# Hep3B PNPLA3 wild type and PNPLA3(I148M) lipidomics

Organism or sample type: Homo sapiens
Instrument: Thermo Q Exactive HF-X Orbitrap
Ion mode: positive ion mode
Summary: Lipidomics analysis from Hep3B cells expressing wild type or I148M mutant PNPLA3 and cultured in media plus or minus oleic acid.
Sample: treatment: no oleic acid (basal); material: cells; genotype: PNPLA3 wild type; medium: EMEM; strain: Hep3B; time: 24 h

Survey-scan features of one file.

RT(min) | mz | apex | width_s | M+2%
6.21 | 681.650 | 1.0e7 | 25 | 11
6.45 | 745.656 | 8.2e6 | 82 | -
6.51 | 723.601 | 7.6e6 | 61 | 13
6.53 | 681.650 | 1.0e7 | 76 | -
7.09 | 701.619 | 2.9e7 | 78 | -
7.44 | 884.543 | 3.8e7 | 5 | 18
7.44 | 385.273 | 2.3e7 | 5 | 4
7.44 | 867.517 | 7.6e6 | 5 | 18
8.50 | 752.522 | 5.5e7 | 13 | 12
8.71 | 778.538 | 6.7e7 | 21 | -
8.71 | 812.543 | 1.4e7 | 6 | 15
8.74 | 736.491 | 2.6e7 | 7 | 12
8.88 | 838.559 | 6.3e7 | 11 | 15
8.88 | 339.289 | 2.7e7 | 10 | 3
8.88 | 385.273 | 2.5e7 | 15 | 4
8.88 | 821.532 | 1.6e7 | 11 | 14
8.88 | 843.514 | 7.5e6 | 11 | 15
8.92 | 675.543 | 5.6e7 | 12 | 10
8.94 | 782.496 | 9.7e6 | 8 | 12
9.17 | 678.507 | 2.2e8 | 14 | 10
9.18 | 701.559 | 1.3e8 | 11 | 11
9.18 | 736.491 | 2.0e7 | 7 | 13
9.18 | 700.489 | 1.7e7 | 13 | -
9.18 | 723.541 | 1.0e7 | 11 | 9
9.26 | 804.553 | 4.1e7 | 17 | 18
9.26 | 766.538 | 2.1e7 | 13 | 13
9.26 | 854.569 | 1.2e7 | 12 | 20
9.36 | 704.522 | 2.8e8 | 22 | 11
9.36 | 762.506 | 4.0e7 | 7 | 13
9.36 | 900.559 | 2.1e7 | 5 | 19
9.36 | 726.504 | 2.0e7 | 22 | -
9.36 | 623.503 | 1.5e7 | 5 | 12
9.41 | 792.553 | 1.4e7 | 14 | 16
9.47 | 754.538 | 1.4e8 | 13 | 13
9.47 | 776.519 | 9.2e6 | 13 | -
9.51 | 750.507 | 7.2e6 | 7 | -
9.54 | 808.512 | 5.1e7 | 8 | 15
9.57 | 712.491 | 2.0e7 | 7 | 11
9.59 | 830.569 | 1.4e7 | 16 | -
9.60 | 688.491 | 1.1e7 | 8 | 10
9.65 | 752.520 | 1.4e7 | 17 | -
9.65 | 834.528 | 1.3e7 | 11 | 19
9.65 | 831.573 | 7.5e6 | 16 | -
9.69 | 730.538 | 2.6e8 | 24 | 11
9.69 | 728.522 | 8.6e6 | 29 | -
9.71 | 876.559 | 9.4e7 | 5 | 16
9.71 | 599.503 | 8.4e7 | 5 | 10
9.71 | 859.533 | 3.3e7 | 5 | 15
9.74 | 738.506 | 1.0e8 | 8 | 12
9.75 | 689.559 | 1.2e8 | 12 | 11
9.77 | 625.519 | 4.8e7 | 9 | 11
9.78 | 902.575 | 6.6e7 | 9 | 17
9.78 | 885.548 | 2.1e7 | 9 | 17
9.80 | 856.585 | 1.4e7 | 15 | 16
9.90 | 784.512 | 8.0e7 | 8 | 13
9.90 | 734.496 | 3.7e7 | 11 | 11
9.90 | 792.553 | 1.5e7 | 11 | 16
9.92 | 549.488 | 2.0e7 | 9 | 8
9.92 | 778.535 | 9.5e6 | 12 | -
9.92 | 738.530 | 7.4e6 | 6 | 11
9.98 | 692.522 | 8.3e7 | 10 | 11
9.98 | 714.506 | 2.2e7 | 7 | -
10.01 | 810.527 | 3.2e7 | 8 | 15
10.01 | 818.569 | 7.7e6 | 10 | 15
10.02 | 803.539 | 2.0e7 | 14 | -
10.02 | 750.508 | 7.8e6 | 7 | -
10.04 | 780.486 | 9.0e6 | 15 | 17
10.05 | 774.221 | 8.3e6 | 12 | -
10.05 | 786.965 | 7.7e6 | 12 | -
10.07 | 780.554 | 1.5e9 | 13 | 14
10.07 | 802.535 | 4.0e7 | 14 | -
10.07 | 1560.101 | 2.5e7 | 8 | 52
10.09 | 760.513 | 2.0e7 | 10 | 14
10.11 | 1024.678 | 2.0e7 | 7 | 20
10.14 | 776.522 | 8.5e6 | 8 | -
10.18 | 806.569 | 2.5e8 | 15 | 15
10.20 | 719.541 | 4.4e7 | 28 | -
10.20 | 1518.053 | 1.3e7 | 9 | 53
10.21 | 738.507 | 4.4e8 | 7 | 13
10.21 | 597.488 | 2.3e7 | 7 | -
10.21 | 1476.006 | 1.3e7 | 5 | 45
10.24 | 1502.021 | 7.4e6 | 7 | 51
10.27 | 768.554 | 3.9e7 | 15 | -
10.29 | 313.273 | 1.2e7 | 14 | -
10.29 | 766.560 | 1.0e7 | 13 | -
10.30 | 764.522 | 3.0e8 | 9 | 13
10.30 | 718.538 | 9.7e7 | 28 | -
10.30 | 757.557 | 7.0e7 | 30 | -
10.30 | 601.519 | 1.3e7 | 6 | -
10.30 | 878.575 | 1.1e7 | 6 | 16
10.32 | 623.503 | 1.3e7 | 9 | -
10.36 | 625.519 | 1.2e7 | 7 | -
10.38 | 685.624 | 4.2e7 | 15 | 15
10.38 | 902.575 | 1.7e7 | 6 | -
10.39 | 726.506 | 9.0e6 | 7 | -
10.39 | 667.613 | 8.8e6 | 15 | -
10.41 | 339.289 | 5.3e7 | 16 | -
10.42 | 792.575 | 3.9e7 | 12 | 94
10.42 | 775.548 | 1.4e7 | 13 | -
10.42 | 714.506 | 1.2e7 | 8 | -
